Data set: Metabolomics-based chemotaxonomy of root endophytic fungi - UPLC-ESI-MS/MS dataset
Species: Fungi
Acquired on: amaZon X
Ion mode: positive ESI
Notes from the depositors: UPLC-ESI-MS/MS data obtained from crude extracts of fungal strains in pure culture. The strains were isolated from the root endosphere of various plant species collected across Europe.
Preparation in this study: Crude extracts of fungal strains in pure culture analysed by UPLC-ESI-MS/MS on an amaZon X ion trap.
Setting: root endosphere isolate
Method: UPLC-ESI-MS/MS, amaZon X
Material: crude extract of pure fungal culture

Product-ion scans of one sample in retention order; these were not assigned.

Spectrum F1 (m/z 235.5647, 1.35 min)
```text
220.0560 | 37.7
217.1323 | 100.0
216.2400 | 9.1
215.9633 | 10.8
211.7928 | 5.0
207.0408 | 29.5
206.1467 | 9.4
205.0381 | 7.8
199.0805 | 28.1
193.0132 | 44.9
191.0745 | 56.0
190.1178 | 10.7
189.9304 | 15.3
189.0963 | 45.8
188.0768 | 10.2
178.1777 | 7.2
176.0558 | 28.6
175.1180 | 48.9
173.1599 | 8.7
166.0121 | 7.9
165.2083 | 5.6
165.0292 | 11.1
163.1428 | 58.6
161.1487 | 13.2
160.9655 | 5.9
160.0813 | 14.3
159.1044 | 13.2
149.1164 | 15.4
147.1209 | 25.9
137.1001 | 7.6
134.9221 | 5.1
131.0787 | 19.2
129.1387 | 5.7
123.0908 | 6.2
111.0942 | 5.8
109.1359 | 5.7
```

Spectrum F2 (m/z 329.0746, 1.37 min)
```text
327.0637 | 1.6
323.3458 | 1.2
315.9303 | 1.0
312.2129 | 1.1
311.9454 | 6.5
311.3350 | 2.2
311.0457 | 22.3
309.0796 | 2.4
308.9086 | 3.3
297.8031 | 1.0
293.0270 | 7.0
292.0136 | 1.3
287.2007 | 1.1
284.9394 | 1.0
284.0050 | 3.6
279.0316 | 2.0
275.0355 | 3.8
263.9518 | 1.4
256.9592 | 1.4
255.0237 | 1.5
246.9867 | 2.1
237.1638 | 1.2
236.9933 | 2.1
218.9921 | 6.2
209.0063 | 12.3
207.0116 | 2.7
191.0191 | 1.8
190.1156 | 1.5
173.1080 | 1.5
169.9805 | 8.4
169.0266 | 100.0
167.0216 | 6.6
141.1518 | 4.7
133.0696 | 1.8
123.0881 | 3.9
```

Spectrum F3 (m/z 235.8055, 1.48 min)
```text
220.0490 | 27.0
219.0215 | 14.6
217.0876 | 100.0
216.2094 | 7.7
216.0606 | 7.5
208.8356 | 5.0
208.0142 | 19.3
207.0688 | 44.2
203.9905 | 5.5
199.0967 | 17.9
195.0309 | 12.2
193.9861 | 4.2
193.0584 | 20.7
191.2273 | 12.9
191.0560 | 44.4
189.8459 | 9.4
189.0597 | 53.2
177.1214 | 8.9
176.1110 | 26.1
175.0718 | 23.6
174.8036 | 5.6
173.0983 | 20.3
172.0829 | 4.5
171.0175 | 7.1
165.0061 | 23.6
164.0861 | 6.5
163.1449 | 23.3
162.0267 | 5.7
161.0206 | 7.1
159.1306 | 8.8
148.9282 | 9.8
135.1064 | 13.0
128.0843 | 6.2
123.0801 | 5.2
120.9906 | 4.6
118.0116 | 8.6
```

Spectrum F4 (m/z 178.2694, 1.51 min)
```text
160.0562 | 7.6
159.8969 | 26.9
158.8885 | 100.0
157.9941 | 12.6
151.1010 | 10.1
150.0850 | 44.4
149.0835 | 2.3
147.9905 | 5.2
135.0207 | 1.7
120.0833 | 5.8
```

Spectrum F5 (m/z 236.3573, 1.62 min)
```text
219.9716 | 24.6
219.0641 | 21.2
218.1052 | 22.7
217.1519 | 100.0
215.9423 | 6.5
212.8711 | 4.5
207.2239 | 3.8
207.0805 | 43.9
206.0435 | 7.9
203.2405 | 5.5
199.1148 | 7.1
195.2083 | 4.9
193.8930 | 3.9
193.1111 | 24.8
192.0041 | 6.0
191.1069 | 24.3
190.0083 | 4.6
189.8404 | 6.6
189.0522 | 52.0
179.1711 | 4.1
177.9603 | 4.2
176.1028 | 19.1
175.0752 | 21.3
173.0516 | 5.8
165.0683 | 13.3
163.1539 | 26.6
161.0850 | 11.4
159.0673 | 13.4
158.1095 | 6.2
150.0835 | 5.1
149.1153 | 9.5
147.0897 | 11.1
145.9908 | 5.1
123.1033 | 5.9
121.0496 | 8.9
111.1005 | 4.7
```

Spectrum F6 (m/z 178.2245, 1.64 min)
```text
163.8957 | 1.5
158.9094 | 100.0
157.9905 | 10.7
151.0628 | 1.3
150.0319 | 19.5
134.8967 | 3.3
121.0827 | 2.1
```

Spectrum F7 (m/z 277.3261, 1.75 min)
```text
260.8904 | 3.2
260.1819 | 12.1
259.1374 | 100.0
257.1302 | 6.2
248.8971 | 2.5
247.9551 | 4.0
247.1761 | 2.3
242.2267 | 3.4
241.1993 | 45.5
240.2097 | 2.1
235.2739 | 36.1
233.9239 | 8.6
233.0967 | 16.3
232.2258 | 2.7
231.1578 | 20.8
230.0204 | 3.5
229.2407 | 2.3
217.1668 | 66.0
215.1277 | 9.6
213.1984 | 7.5
205.1303 | 9.7
204.1466 | 2.2
203.1876 | 3.3
189.1203 | 8.1
187.1080 | 15.8
185.1156 | 3.6
183.2094 | 3.4
175.1532 | 2.6
165.0792 | 2.4
163.1262 | 24.9
162.1040 | 3.4
161.1133 | 14.1
159.0866 | 5.6
121.0328 | 7.8
113.1044 | 4.4
109.1384 | 5.5
```

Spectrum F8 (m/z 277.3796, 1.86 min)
```text
275.7836 | 4.7
263.9909 | 9.6
261.0503 | 3.6
260.0374 | 11.5
259.2184 | 100.0
247.9346 | 4.2
245.1212 | 7.9
244.0220 | 4.8
242.0137 | 6.0
241.1720 | 74.2
235.1466 | 25.0
234.2351 | 6.1
234.0236 | 6.8
233.1820 | 19.0
231.0915 | 15.5
228.1157 | 3.1
218.9645 | 3.8
218.0397 | 4.0
217.1271 | 89.7
215.1187 | 7.8
205.1288 | 7.7
203.2513 | 5.4
188.9963 | 4.2
187.1281 | 16.0
185.2169 | 8.0
179.1155 | 3.2
177.1295 | 11.3
164.1508 | 3.4
163.1653 | 19.6
162.8935 | 3.9
161.1808 | 11.2
147.0857 | 3.6
145.0485 | 10.3
123.1488 | 3.5
121.0873 | 8.0
119.1564 | 4.2
```

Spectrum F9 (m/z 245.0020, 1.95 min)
```text
229.1768 | 13.8
227.8344 | 9.9
227.0724 | 39.9
224.9599 | 17.5
217.0730 | 100.0
215.9278 | 8.4
215.0751 | 49.4
210.2401 | 9.6
209.1334 | 15.7
208.2338 | 9.8
207.1429 | 10.8
203.2550 | 36.5
203.0342 | 17.8
200.8977 | 16.0
199.1223 | 78.0
189.1478 | 13.9
187.1249 | 12.1
185.0569 | 34.7
183.1008 | 25.0
176.9643 | 10.2
175.2081 | 17.8
173.0277 | 16.9
171.1069 | 10.7
170.1261 | 26.6
163.1131 | 11.7
161.0875 | 23.0
159.0202 | 40.0
157.9959 | 11.5
157.1332 | 24.9
143.0228 | 16.2
136.9938 | 9.6
135.1709 | 18.1
134.9509 | 12.1
121.1418 | 17.7
120.1169 | 21.6
117.0844 | 11.5
```

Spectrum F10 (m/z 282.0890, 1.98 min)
```text
265.2569 | 20.8
264.9695 | 22.8
264.2503 | 9.8
264.0302 | 11.2
263.0989 | 69.0
262.0561 | 11.1
260.9285 | 4.9
253.9757 | 6.8
252.0971 | 6.5
247.1745 | 44.6
245.0536 | 10.9
240.0675 | 4.9
235.9551 | 13.0
235.1847 | 7.9
231.0190 | 16.7
226.1277 | 4.0
221.0567 | 19.1
220.2412 | 8.5
210.9985 | 3.9
209.1140 | 5.0
206.0806 | 12.6
205.0785 | 100.0
203.0518 | 5.6
201.0860 | 4.2
193.1043 | 4.0
191.1393 | 7.6
180.0217 | 41.8
177.1210 | 10.4
165.0551 | 5.1
161.0109 | 3.8
151.0731 | 6.3
149.1080 | 7.2
135.0833 | 4.2
125.0983 | 4.7
123.0950 | 4.1
121.1022 | 7.4
```

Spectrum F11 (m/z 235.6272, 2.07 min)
```text
220.0402 | 40.3
217.0930 | 100.0
216.1474 | 11.6
211.0392 | 5.9
207.0204 | 62.4
205.9900 | 4.0
199.2115 | 6.2
198.9948 | 16.2
193.0389 | 29.3
192.2093 | 8.2
191.1052 | 56.7
189.9861 | 12.2
189.0626 | 63.8
187.0845 | 8.3
176.9651 | 16.9
175.9586 | 3.4
175.1410 | 21.6
173.1559 | 9.0
165.0743 | 10.7
163.1719 | 40.3
161.0417 | 13.2
159.0245 | 17.2
157.9847 | 11.9
157.0280 | 7.7
149.0051 | 11.8
147.0847 | 6.5
139.1446 | 4.9
135.0344 | 18.7
133.0376 | 18.9
131.1336 | 13.4
125.0106 | 4.7
123.0664 | 13.8
121.0524 | 3.8
119.1240 | 16.4
112.0532 | 4.7
107.1363 | 3.9
```

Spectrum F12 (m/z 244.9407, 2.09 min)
```text
227.0397 | 89.4
225.9059 | 19.1
224.9890 | 38.8
221.9283 | 11.0
217.0899 | 100.0
216.2329 | 9.8
215.0459 | 14.3
209.1082 | 33.3
206.9905 | 17.0
203.0350 | 31.8
200.9736 | 18.6
199.1476 | 65.5
189.0659 | 34.3
188.1778 | 13.5
187.0891 | 25.5
185.0816 | 20.6
183.1179 | 26.2
181.0549 | 9.6
177.0002 | 10.5
175.0398 | 24.4
172.0905 | 9.4
171.0182 | 26.4
169.0842 | 16.0
158.9997 | 14.4
155.0220 | 16.2
149.1156 | 12.5
147.0390 | 9.4
142.9815 | 9.8
135.0093 | 39.9
133.1675 | 17.1
131.0915 | 15.5
121.0561 | 10.1
120.1026 | 75.0
119.1119 | 28.9
117.1466 | 9.9
111.0844 | 9.9
```
